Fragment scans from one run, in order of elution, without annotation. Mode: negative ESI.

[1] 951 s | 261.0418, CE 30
(130.0166,100.00);(131.0122,58.74);(218.0310,25.15);(129.0198,24.78);(217.0329,16.56);(261.0436,10.14);(243.0309,9.16);(244.0258,7.54);(219.0262,3.40)

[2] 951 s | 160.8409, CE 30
(160.8403,100.00);(132.9799,6.37);(116.9274,5.89);(131.9834,2.94);(105.0158,2.22);(99.0434,1.68);(142.9245,1.43);(131.0123,1.35);(59.0124,1.19);(57.0329,1.18);(72.9479,1.14);(87.0059,1.13);(84.9887,0.96)

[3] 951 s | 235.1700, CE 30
(235.1698,100.00);(102.9997,8.83);(233.1537,8.53);(218.0311,8.07);(189.0359,4.90);(217.0354,4.46);(214.9943,3.11);(174.0242,1.72);(89.0033,1.61);(150.9999,1.40);(194.9888,1.26);(145.0284,1.06);(170.9857,0.97);(159.0083,0.94);(131.0123,0.88);(188.0394,0.74);(173.0269,0.71);(105.0168,0.70)

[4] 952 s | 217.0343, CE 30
(217.0358,100.00);(172.0274,16.67);(86.0085,6.90);(87.0050,6.88);(171.0307,5.10);(144.0314,4.37);(200.0187,3.93);(199.0249,1.94);(96.9583,1.39);(143.0348,1.32);(152.9959,1.32);(197.0031,1.18);(176.9948,1.01);(130.0166,0.87);(133.0090,0.86);(113.0030,0.57);(85.0117,0.56);(59.0438,0.52)

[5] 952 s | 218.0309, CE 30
(218.0310,100.00);(173.0224,10.50);(172.0273,10.33);(87.0051,7.09);(144.0315,3.92);(145.0283,3.00);(86.0086,2.51);(200.0191,1.58);(201.0158,1.56);(171.0302,0.80);(143.0348,0.62)

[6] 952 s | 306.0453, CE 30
(175.0192,100.00);(174.0240,89.31);(288.0332,61.33);(287.0392,27.03);(234.1875,25.22);(289.0315,22.67);(262.0383,19.53);(131.0123,16.82);(130.0166,15.43);(173.0269,13.85);(266.9874,13.45);(263.0352,9.74);(244.0292,9.36);(245.0230,6.16);(261.0436,5.68);(235.1904,5.58);(217.0359,5.00);(145.0284,4.64)

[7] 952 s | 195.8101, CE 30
(195.8100,100.00);(160.8402,95.07);(130.9910,58.20);(177.0149,9.19);(154.9915,7.55);(174.9995,7.09);(92.9275,3.88);(164.8350,3.28);(72.9473,3.07)

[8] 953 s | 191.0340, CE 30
(102.9472,100.00);(146.9372,34.81);(58.9932,13.51);(130.0166,7.63);(87.9237,7.06);(103.9190,5.34);(170.9873,5.33);(160.8402,4.84)

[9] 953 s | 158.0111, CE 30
(130.0153,100.00);(131.0123,93.07);(158.0111,24.15);(114.9872,12.93);(129.0198,8.52);(102.9868,7.87);(113.0589,5.04);(92.9938,3.23)

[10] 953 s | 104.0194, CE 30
(71.8581,100.00);(81.2077,75.93);(75.2031,67.72);(52.2605,52.34);(58.5886,51.22)

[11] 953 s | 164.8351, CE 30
(164.8355,100.00);(145.0284,15.03);(136.9305,11.56);(144.0313,8.70);(128.0316,5.24);(147.0437,5.22);(149.0081,4.82);(146.2319,4.74)

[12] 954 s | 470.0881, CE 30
(470.0896,100.00);(381.1108,14.12);(426.0985,8.28);(382.1151,5.50);(425.1037,4.20);(380.0893,2.23);(70.9833,1.94);(396.0966,1.88);(353.1023,1.87);(427.1012,1.31);(96.9583,1.21);(304.9995,1.20);(412.0958,1.07);(379.1002,1.00);(388.9861,0.91);(409.9932,0.87);(76.0647,0.82);(221.0952,0.76)

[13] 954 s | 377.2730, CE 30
(292.9837,100.00);(316.9817,54.79);(336.9917,40.70);(305.9922,37.22);(297.0009,36.02);(52.0618,32.62);(65.0967,27.99);(55.0806,25.94)

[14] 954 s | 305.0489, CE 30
(174.0243,100.00);(287.0393,51.86);(175.0193,47.51);(173.0270,37.01);(288.0339,36.47);(234.1845,31.54);(130.0165,16.14);(262.0380,13.79);(264.9867,11.30);(286.0419,11.15);(244.9823,10.12);(261.0396,9.89);(131.0123,9.28);(243.0307,8.36);(244.0256,7.81);(220.9829,7.35);(284.9978,7.15);(145.0284,6.74)

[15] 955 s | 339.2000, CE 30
(339.2025,100.00);(183.0113,0.93)

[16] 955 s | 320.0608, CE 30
(174.0245,100.00);(175.0195,90.23);(302.0504,81.69);(189.0363,58.15);(188.0389,57.37);(131.0123,39.84);(288.0338,35.35);(301.0520,29.64);(287.0395,22.79);(254.9864,18.70);(194.9862,18.23);(289.0286,18.12);(258.0414,17.64);(298.9917,17.54);(276.0549,17.50);(130.0166,17.04);(281.0061,16.85);(303.0486,15.92)

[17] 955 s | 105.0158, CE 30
(71.6436,100.00);(55.9226,74.41);(91.7093,69.82);(51.9420,67.53);(99.3517,67.53);(92.9547,65.82)

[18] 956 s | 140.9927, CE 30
(71.7346,100.00);(63.7925,59.96);(61.6882,55.27);(128.3055,54.35)

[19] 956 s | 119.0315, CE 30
(70.8904,100.00);(110.3987,43.85);(112.6620,39.92);(90.9938,39.50)

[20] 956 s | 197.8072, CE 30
(197.8081,100.00);(162.8381,73.88);(160.8402,28.81);(130.9923,2.65)

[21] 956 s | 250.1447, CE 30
(250.1440,100.00);(232.0471,3.59);(218.0309,2.61);(175.0191,2.58);(233.0428,1.94);(203.0144,1.92);(219.0270,1.90);(210.9992,1.14);(147.0048,0.97);(190.9915,0.75);(230.9882,0.68);(105.0158,0.59);(102.9997,0.58);(228.9868,0.54);(131.0123,0.52);(207.1004,0.51)

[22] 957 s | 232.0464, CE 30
(232.0473,100.00);(87.0052,5.22);(102.0035,3.05);(101.0209,3.01);(187.8698,2.40);(115.9193,2.19);(86.0085,2.17);(102.9997,1.77);(200.0193,1.62);(100.0248,1.37);(99.9243,1.36);(192.9898,1.28);(187.0430,1.23);(185.8742,1.03);(214.0376,0.73);(116.9273,0.72);(88.0075,0.68);(71.9657,0.58)

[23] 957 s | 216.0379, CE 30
(216.0383,100.00);(171.0304,15.50);(86.0086,11.04);(199.0249,5.27);(87.0051,4.55);(143.0348,3.74);(197.0031,3.71);(85.0125,3.37);(152.9959,3.20);(194.9862,2.64);(133.0090,2.30);(129.0198,1.92);(130.0166,1.79);(198.0273,1.31)

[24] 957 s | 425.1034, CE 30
(381.1107,100.00);(425.0995,44.09);(382.1145,9.73);(69.9698,3.27)

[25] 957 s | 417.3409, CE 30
(149.0267,100.00);(94.9788,34.31);(248.9959,34.18);(376.9877,31.01);(396.9879,25.25);(345.2494,24.19);(272.9963,22.62);(356.9857,22.41);(266.9879,19.31);(328.9813,18.95);(217.2483,17.48);(337.9974,16.48);(110.1165,15.27);(312.0774,14.73);(96.9230,13.20)

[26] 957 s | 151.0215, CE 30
(105.0159,100.00);(131.0122,51.42);(130.0170,15.47);(104.0196,13.09);(151.0192,5.62);(147.1182,3.34);(89.0193,3.15)

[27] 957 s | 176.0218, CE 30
(146.9608,100.00);(113.0006,28.96);(92.9944,23.02);(176.0204,22.85);(131.0137,20.31);(130.0160,17.14);(154.9915,12.08);(118.9647,11.58);(146.0108,9.00);(160.9758,7.46);(147.9630,5.68);(145.0284,4.87);(115.0389,4.48);(57.0537,3.36)

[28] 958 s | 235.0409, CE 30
(102.9998,100.00);(218.0308,55.52);(217.0332,42.38);(189.0361,34.40);(102.0037,23.62);(89.0035,22.38);(214.9940,20.51);(235.0433,16.13);(188.0394,13.75);(194.9862,13.66);(145.0284,9.57);(174.0221,8.88);(159.0083,8.39);(170.9878,8.10);(131.0123,7.57);(150.9999,6.99);(173.0269,6.59);(216.0385,5.98)

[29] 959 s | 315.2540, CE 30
(315.2544,100.00);(297.2438,6.34);(59.0126,4.02);(269.2117,3.94);(313.2415,1.59);(294.9819,1.49);(112.9837,1.21);(191.0115,1.01);(231.0049,0.91);(254.9864,0.81);(266.9879,0.78);(68.9942,0.72);(71.0123,0.63);(169.1576,0.62);(72.9916,0.62);(72.8799,0.58);(85.9699,0.56);(200.1966,0.56)

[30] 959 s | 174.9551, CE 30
(146.9593,100.00);(174.9559,12.10);(160.9764,10.31);(154.9917,10.15);(118.9650,7.76)

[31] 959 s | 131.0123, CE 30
(131.0123,100.00);(126.0072,95.70);(121.1153,95.36);(119.5354,89.06);(70.1211,84.08)

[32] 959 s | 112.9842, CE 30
(68.9943,100.00);(112.9837,4.33)

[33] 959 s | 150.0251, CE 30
(105.0158,100.00);(131.0121,67.63);(104.0195,61.62);(130.0166,54.10);(129.0198,6.70);(89.0041,5.75);(76.9277,5.16);(101.9479,4.78);(58.9931,4.73)

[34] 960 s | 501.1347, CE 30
(501.1396,100.00);(440.9853,0.61)

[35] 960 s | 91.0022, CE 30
(71.8928,100.00);(57.6307,59.03);(56.9231,58.59);(61.7632,52.73)

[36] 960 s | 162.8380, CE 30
(162.8379,100.00);(118.9906,19.10);(142.9911,8.73);(131.0123,5.02);(89.0033,3.81);(130.0152,3.52);(144.0313,2.89);(92.9947,2.75)

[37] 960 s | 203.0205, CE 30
(158.0108,100.00);(157.0152,34.99);(130.0166,17.91);(129.0199,7.58)

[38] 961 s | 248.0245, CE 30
(202.0196,100.00);(174.0239,79.33);(203.0147,62.79);(175.0191,51.81);(218.0308,29.47);(219.0252,20.23);(103.0005,19.72);(201.0212,19.20);(217.0350,14.47);(220.0302,13.94);(184.0020,13.62);(228.9901,11.92);(173.0269,11.51);(131.0123,10.01);(221.0266,9.71);(112.9837,8.96);(117.0161,8.71);(226.9917,8.36)

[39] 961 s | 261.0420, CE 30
(130.0166,100.00);(131.0122,65.77);(129.0198,27.56);(218.0310,26.00);(217.0329,18.88);(243.0310,10.00);(261.0397,9.99);(244.0258,8.46);(219.0266,3.67)

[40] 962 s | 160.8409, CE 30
(160.8403,100.00);(132.9796,6.74);(116.9274,6.05);(131.9834,2.73);(99.0434,2.73);(105.0158,2.43);(142.9245,2.14);(120.9889,1.90);(130.0152,1.83);(57.0329,1.60);(104.0195,1.32);(158.9361,1.32);(115.9880,1.29);(87.0059,1.27);(97.8896,1.17);(73.9111,1.06)

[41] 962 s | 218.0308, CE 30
(218.0310,100.00);(172.0272,12.32);(173.0224,12.02);(87.0051,6.59);(144.0314,3.11);(145.0282,2.99);(86.0084,2.61);(200.0184,1.94);(201.0158,1.46);(171.0302,0.90);(129.0198,0.80);(130.0152,0.72);(198.9983,0.67);(99.9252,0.53);(174.0417,0.53);(135.0056,0.51)

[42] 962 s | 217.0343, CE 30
(217.0328,100.00);(172.0274,16.33);(87.0051,6.63);(86.0085,6.39);(171.0302,6.11);(144.0316,4.60);(200.0191,2.72);(199.0249,1.87);(143.0348,1.84);(197.0005,1.19);(176.9970,0.91);(130.0152,0.90);(111.0074,0.89);(131.0123,0.86);(96.9583,0.82);(133.0090,0.79);(85.0125,0.78);(152.9959,0.76)

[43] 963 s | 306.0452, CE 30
(175.0191,100.00);(174.0240,98.29);(288.0330,65.14);(287.0396,26.37);(289.0320,24.60);(131.0119,20.39);(262.0377,18.74);(234.1870,16.65);(244.0287,15.32);(266.9862,13.22);(130.0167,12.21);(173.0260,11.78);(263.0352,8.05);(243.0307,6.48);(218.0310,5.60);(261.0436,5.14);(244.9830,5.03);(220.9829,4.12)

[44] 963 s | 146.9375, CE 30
(102.9472,100.00);(87.9238,91.60);(105.2961,85.89);(87.4060,77.49);(67.6145,72.51);(72.9514,72.41)

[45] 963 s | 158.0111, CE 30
(130.0164,100.00);(131.0121,90.48);(158.0102,23.12);(129.0194,11.66);(114.9874,11.37);(102.9868,6.90);(97.0644,3.39)

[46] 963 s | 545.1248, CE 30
(501.1299,100.00);(545.1250,62.11);(502.1416,15.84)

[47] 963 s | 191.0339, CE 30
(102.9472,100.00);(146.9372,31.74);(58.9932,12.73);(130.0166,7.61);(170.9879,5.68);(103.9192,5.17);(87.9238,5.08);(160.8400,4.92)

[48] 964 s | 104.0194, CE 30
(72.3179,100.00);(76.4589,55.71);(67.6045,55.13)

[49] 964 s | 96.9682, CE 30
(78.9574,100.00);(71.3729,5.78);(79.9556,5.61)

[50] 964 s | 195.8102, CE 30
(195.8100,100.00);(160.8402,91.65);(130.9909,57.52);(92.9275,6.85);(175.0193,5.52);(154.9915,5.33);(177.0149,5.24);(164.8370,4.33);(158.8468,4.03);(176.9010,3.14);(133.0076,2.79)

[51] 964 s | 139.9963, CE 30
(72.9514,100.00);(134.3785,99.12);(52.3215,98.10);(79.2349,92.33);(76.0333,88.18);(114.7562,84.38);(99.4664,84.28)

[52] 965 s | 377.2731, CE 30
(292.9837,100.00);(316.9817,95.20);(359.0353,71.10);(322.7494,40.88);(124.0959,40.51)

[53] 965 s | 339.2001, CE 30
(339.2025,100.00);(183.0113,0.53)

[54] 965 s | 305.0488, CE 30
(174.0241,100.00);(287.0393,53.52);(175.0189,44.82);(288.0337,43.58);(173.0269,35.01);(262.0381,19.36);(234.1873,16.33);(130.0152,15.10);(261.0432,14.55);(131.0116,12.73);(264.9888,11.98);(244.9831,11.70);(286.0411,10.21);(145.0284,9.65);(244.0292,8.67);(243.0307,8.27);(284.9978,7.12);(220.9829,6.43)

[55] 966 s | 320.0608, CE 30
(302.0498,100.00);(175.0199,98.14);(174.0239,91.50);(188.0395,64.45);(189.0362,61.23);(288.0338,53.81);(69.9005,46.22);(301.0520,35.64);(131.0123,34.11);(303.0486,32.20);(214.9912,28.05);(278.9841,26.81);(130.0152,24.55);(276.0549,23.99);(236.9968,19.67);(258.0453,19.65);(240.9917,18.77);(173.0269,18.31)

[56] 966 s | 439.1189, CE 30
(439.1203,100.00);(289.0851,5.13);(365.1196,4.03);(93.0331,2.83);(185.0602,2.63);(367.1321,2.62);(197.0608,2.48);(395.1263,2.19);(261.0916,1.43);(378.9882,0.94);(288.0801,0.64);(205.2249,0.56);(324.7828,0.56);(76.1025,0.54);(106.1373,0.53);(350.9847,0.52)

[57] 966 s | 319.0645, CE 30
(174.0222,100.00);(301.0526,55.86);(188.0392,55.57);(302.0496,55.57);(214.9941,48.14);(278.9856,47.78);(175.0193,46.41);(298.9917,31.08);(173.0269,30.96);(130.0152,28.52);(276.0549,27.03);(288.0338,26.32);(189.0363,25.88);(187.0430,23.79);(300.0537,21.68);(131.0123,20.97);(287.0395,20.14);(194.9862,19.62)

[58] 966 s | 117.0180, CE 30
(73.0283,100.00);(99.9243,53.15);(53.9694,26.69);(99.1341,26.27);(92.0618,25.92);(55.9448,25.45)

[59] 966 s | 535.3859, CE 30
(489.3799,100.00);(94.9788,19.86);(490.3877,16.60);(72.0799,12.95);(454.9864,11.50);(514.9871,10.68);(417.8202,9.95);(139.9335,8.86)

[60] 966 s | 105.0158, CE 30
(71.6465,100.00);(74.7419,49.80)

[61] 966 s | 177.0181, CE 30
(132.0118,100.00);(113.0008,91.89);(131.0133,77.64);(92.9946,73.19);(177.0172,71.24);(130.0166,25.56);(147.0082,17.59);(145.0284,16.97);(141.8672,13.39);(156.9909,11.27);(102.0036,10.50);(146.0108,8.69);(162.8695,8.14);(87.0051,8.10);(72.9532,7.91)

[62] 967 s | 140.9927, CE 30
(70.6577,100.00);(120.6212,28.69);(50.4359,26.22);(53.8294,26.20);(51.0088,23.77)

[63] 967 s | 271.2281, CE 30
(271.2293,100.00);(83.0488,1.84);(253.2159,1.34);(225.2213,0.77);(204.9880,0.74);(59.0124,0.70);(227.1995,0.64);(186.9969,0.61);(231.0049,0.55);(210.9992,0.51)

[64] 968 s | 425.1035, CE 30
(381.1112,100.00);(425.0994,41.50);(382.1150,11.46)

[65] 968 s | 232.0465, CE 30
(232.0474,100.00);(87.0052,6.96);(102.0037,3.51);(101.0211,2.96);(86.0085,2.71);(115.9193,2.30);(99.9243,1.70);(187.8707,1.66);(102.9997,1.40);(187.0430,1.29);(200.0193,1.14);(210.9992,1.00);(212.9959,0.93);(116.9273,0.80);(131.0123,0.78);(185.8742,0.77);(144.9225,0.76);(144.0313,0.69)

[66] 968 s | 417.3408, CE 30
(149.0270,100.00);(345.2494,25.97);(376.9808,18.21);(356.9793,17.91);(228.9901,17.46);(76.9681,15.49);(396.9879,13.49);(316.9870,12.43);(94.9788,12.07);(319.8976,11.83);(164.1426,11.75);(111.9699,11.19);(248.9959,10.70)

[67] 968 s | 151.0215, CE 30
(105.0158,100.00);(131.0121,54.15);(130.0166,15.50);(104.0196,12.41);(151.0192,7.07);(122.9514,4.11)

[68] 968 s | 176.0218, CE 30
(146.9593,100.00);(92.9947,30.66);(113.0007,24.62);(176.0207,23.39);(131.0138,21.26);(130.0166,18.55);(118.9647,14.16);(154.9915,9.00);(147.9630,7.64);(160.9758,7.19);(144.0313,6.09);(146.0108,4.93);(145.0284,4.70)

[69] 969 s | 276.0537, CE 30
(131.0122,100.00);(130.0166,71.34);(145.0284,45.07);(144.0313,32.06);(232.0472,26.27);(233.0427,17.27);(276.0545,8.43);(258.0447,7.81);(234.1846,7.21);(231.0512,6.89);(129.0198,6.83);(192.9897,4.83);(244.0292,4.26);(143.0347,3.53);(257.0455,3.32)

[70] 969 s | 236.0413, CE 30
(218.0308,100.00);(219.0268,63.87);(103.0006,38.18);(174.0244,21.50);(217.0321,20.78);(189.0352,20.34);(152.9959,16.09);(105.0158,15.78);(175.0193,15.67);(70.9499,12.07);(89.0033,10.82);(197.0031,9.23);(104.0195,9.20);(150.9999,7.83);(131.0123,7.40);(145.0284,7.07);(214.9942,6.29);(199.8906,5.11)

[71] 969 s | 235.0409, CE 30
(102.9996,100.00);(218.0314,55.71);(217.0356,42.80);(189.0360,39.21);(214.9941,24.33);(89.0033,19.35);(102.0035,17.93);(188.0396,17.80);(105.0158,9.55);(104.0195,9.39);(174.0221,9.36);(159.0083,9.15);(194.9862,8.09);(131.0123,8.03);(150.9999,7.27);(191.0140,7.18);(144.0313,7.11);(145.0284,7.10)

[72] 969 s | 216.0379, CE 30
(216.0385,100.00);(171.0302,18.24);(86.0084,12.35);(143.0350,7.42);(199.0223,5.44);(87.0051,3.55);(133.0090,3.01);(85.0125,2.76);(96.9583,2.41);(152.9959,2.20);(197.0005,1.88);(170.0332,1.81);(198.0273,1.80);(111.0074,1.58)

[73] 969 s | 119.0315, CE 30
(100.1179,100.00);(57.5445,99.95)

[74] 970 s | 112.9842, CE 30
(68.9943,100.00);(112.9848,4.27)

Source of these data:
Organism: Homo sapiens
Instrument: Agilent 6545 QTOF
Sample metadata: genotype: KDM2B knockdown (shKDM2B); strain: MDA-MB-231; material: breast cancer cells; extract: 80% methanol; chromatography: Reversed phase; Agilent InfityLab Poroshell 120 SB-C18 (100 x 2.1mm, 2.7um)
Dataset: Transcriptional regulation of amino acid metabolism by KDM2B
